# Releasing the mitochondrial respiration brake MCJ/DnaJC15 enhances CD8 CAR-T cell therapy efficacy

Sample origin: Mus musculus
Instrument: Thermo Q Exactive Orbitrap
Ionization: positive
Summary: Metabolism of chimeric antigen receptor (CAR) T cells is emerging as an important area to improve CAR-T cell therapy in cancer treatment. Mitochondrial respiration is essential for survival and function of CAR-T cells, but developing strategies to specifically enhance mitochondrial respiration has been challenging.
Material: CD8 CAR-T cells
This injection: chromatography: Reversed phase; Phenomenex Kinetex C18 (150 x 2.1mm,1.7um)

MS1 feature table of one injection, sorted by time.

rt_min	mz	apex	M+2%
0.03	131.974	2.6e5	-
0.03	159.969	4.9e5	-
0.04	99.014	5.1e5	-
0.05	131.974	2.6e5	-
0.05	99.513	1.2e6	-
0.05	99.014	4.8e5	-
0.06	159.969	4.7e5	-
0.06	102.034	1.1e6	-
0.06	90.507	6.5e5	-
0.06	89.008	2.0e5	-
0.07	100.510	5.8e5	-
0.08	159.969	4.5e5	-
0.08	90.507	7.5e5	-
0.08	112.018	5.6e5	-
0.11	68.993	2.1e5	-
0.14	98.510	4.7e4	-
0.16	90.507	6.9e5	-
0.16	90.028	4.7e4	-
0.16	112.520	4.6e4	-
0.17	98.514	4.8e4	-
0.18	100.510	6.2e5	-
0.20	119.528	6.4e4	-
0.24	241.884	7.6e4	-
0.24	101.012	4.4e4	-
0.26	99.014	3.6e5	-
0.28	202.078	8.5e5	-
0.28	282.910	1.0e5	-
0.28	112.520	4.8e4	-
0.29	149.956	1.4e5	-
0.29	303.884	1.1e5	-
0.29	204.967	6.0e4	-
0.30	159.965	9.2e4	-
0.30	275.889	6.8e4	-
0.31	130.967	3.1e5	-
0.34	70.013	9.7e5	-
0.35	150.014	8.2e5	-
0.36	83.038	1.1e5	-
0.36	254.949	5.1e4	-
0.37	159.962	7.1e4	-
0.38	186.956	9.6e5	-
0.40	176.972	3.4e5	-
0.40	236.939	1.4e5	-
0.41	102.034	9.7e5	-
0.41	101.012	4.4e4	-
0.42	156.966	1.7e5	-
0.43	186.956	9.5e5	-
0.43	137.988	5.8e4	-
0.43	91.028	2.0e5	-
0.43	83.517	5.5e4	-
0.44	99.513	1.2e6	-
0.47	71.029	6.9e4	-
0.48	99.014	3.1e5	-
0.50	128.951	6.3e4	-
0.52	99.014	3.1e5	-
0.52	148.977	1.9e5	-
0.53	114.972	1.5e5	-
0.53	158.964	4.9e4	-
0.53	199.988	3.5e5	-
0.53	184.961	6.5e4	-
0.53	337.936	5.8e4	-
0.53	528.889	5.8e4	-
0.54	343.605	6.3e5	-
0.54	349.609	3.8e5	-
0.54	329.930	3.2e5	-
0.54	331.598	2.6e5	-
0.54	351.277	1.6e5	-
0.54	357.281	1.6e5	-
0.54	323.926	1.5e5	-
0.54	345.274	1.1e5	-
0.54	339.261	1.0e5	-
0.54	514.891	9.8e4	-
0.54	505.886	8.6e4	-
0.54	340.930	7.8e4	-
0.54	341.937	7.4e4	-
0.54	334.926	6.5e4	-
0.54	339.270	6.2e4	-
0.54	345.265	5.8e4	-
0.54	369.593	5.3e4	-
0.54	102.013	9.3e5	-
0.54	102.034	8.9e5	-
0.54	337.602	5.3e5	-
0.54	361.616	9.5e4	-
0.54	343.939	6.0e4	-
0.55	257.928	9.7e4	-
0.55	448.290	8.9e4	-
0.55	179.990	5.5e5	-
0.55	225.996	3.0e5	-
0.55	251.914	2.0e5	-
0.55	231.971	1.2e5	-
0.55	208.985	1.1e5	-
0.56	88.981	6.4e5	-
0.56	300.938	3.4e5	-
0.57	120.026	5.4e5	-
0.57	274.466	8.4e5	-
0.57	176.008	6.1e5	-
0.57	298.461	5.4e5	-
0.57	240.487	4.2e5	-
0.58	428.427	1.0e6	-
0.58	176.018	7.9e5	-
0.58	365.922	5.8e5	-
0.58	374.951	5.8e5	-
0.58	373.928	5.8e5	-
0.58	331.950	5.7e5	-
0.58	340.955	5.7e5	-
0.58	130.001	4.7e5	-
0.58	464.930	3.5e5	-
0.58	419.422	1.1e6	-
0.58	259.968	9.5e5	-
0.58	201.990	8.9e5	-
0.58	497.907	8.6e5	-
0.58	358.948	8.4e5	-
0.58	452.248	7.4e5	-
0.58	261.956	6.6e5	-
0.58	337.964	6.2e5	-
0.58	264.929	5.9e5	-
0.58	509.886	5.6e5	-
0.58	453.425	5.5e5	-
0.58	432.255	5.2e5	-
0.59	476.899	1.2e6	-
0.59	513.899	1.1e6	-
0.59	291.640	7.8e5	-
0.59	372.932	7.2e5	-
0.59	494.910	7.1e5	-
0.59	165.034	7.0e5	-
0.59	496.908	6.8e5	-
0.59	541.894	6.8e5	-
0.59	571.883	5.0e5	-
0.59	557.886	1.2e6	-
0.59	435.909	1.1e6	-
0.59	610.878	1.1e6	-
0.59	487.923	1.1e6	-
0.59	300.645	1.0e6	-
0.59	426.904	9.4e5	-
0.59	398.438	9.3e5	-
0.59	208.506	9.1e5	-
0.59	552.894	8.8e5	-
0.59	149.002	8.0e5	-
0.59	423.435	6.8e5	-
0.59	449.907	6.7e5	-
0.59	319.953	6.7e5	-
0.59	479.401	6.7e5	-
0.59	365.451	6.3e5	-
0.59	72.986	5.9e5	-
0.59	628.888	5.5e5	-
0.59	410.417	4.7e5	-
0.60	384.440	1.2e6	-
0.60	490.896	1.2e6	-
0.60	166.029	1.2e6	-
0.60	333.938	1.2e6	-
0.60	216.045	1.2e6	-
0.60	275.953	1.1e6	-
0.60	323.967	1.1e6	-
0.60	467.894	1.1e6	-
0.60	299.912	1.0e6	-
0.60	329.430	1.0e6	-
0.60	285.442	1.0e6	-
0.60	177.009	9.9e5	-
0.60	103.017	9.8e5	-
0.60	441.917	9.6e5	-
0.60	400.904	9.2e5	-
0.60	317.953	9.1e5	-
0.60	291.982	8.8e5	-
0.60	421.417	8.7e5	-
0.60	555.892	8.5e5	-
0.60	564.897	8.4e5	-
0.60	264.971	8.3e5	-
0.60	221.995	8.2e5	-
0.60	271.476	8.1e5	-
0.60	580.889	8.0e5	-
0.60	529.891	7.9e5	-
0.60	361.909	7.9e5	-
0.60	329.447	7.6e5	-
0.60	412.435	7.5e5	-
0.60	472.415	7.5e5	-
0.60	202.029	7.4e5	-
0.60	389.433	7.3e5	-
0.60	386.435	7.0e5	-
0.60	491.923	6.9e5	-
0.60	486.884	6.7e5	-
0.60	472.909	6.5e5	-
0.60	308.916	6.2e5	-
0.60	467.422	6.1e5	-
0.60	409.909	5.8e5	-
0.60	308.947	5.8e5	-
0.60	361.939	5.7e5	-
0.60	391.922	5.7e5	-
0.60	236.463	5.2e5	-
0.60	410.602	4.6e5	-
0.60	448.928	1.2e6	-
0.60	432.912	1.1e6	-
0.60	444.420	9.9e5	-
0.60	188.050	9.7e5	-
0.60	113.005	9.5e5	-
0.60	380.898	9.4e5	-
0.60	366.925	9.2e5	-
0.60	455.576	8.6e5	-
0.60	481.420	7.4e5	-
0.60	177.034	7.3e5	-
0.60	492.915	7.1e5	-
0.60	566.891	6.6e5	-
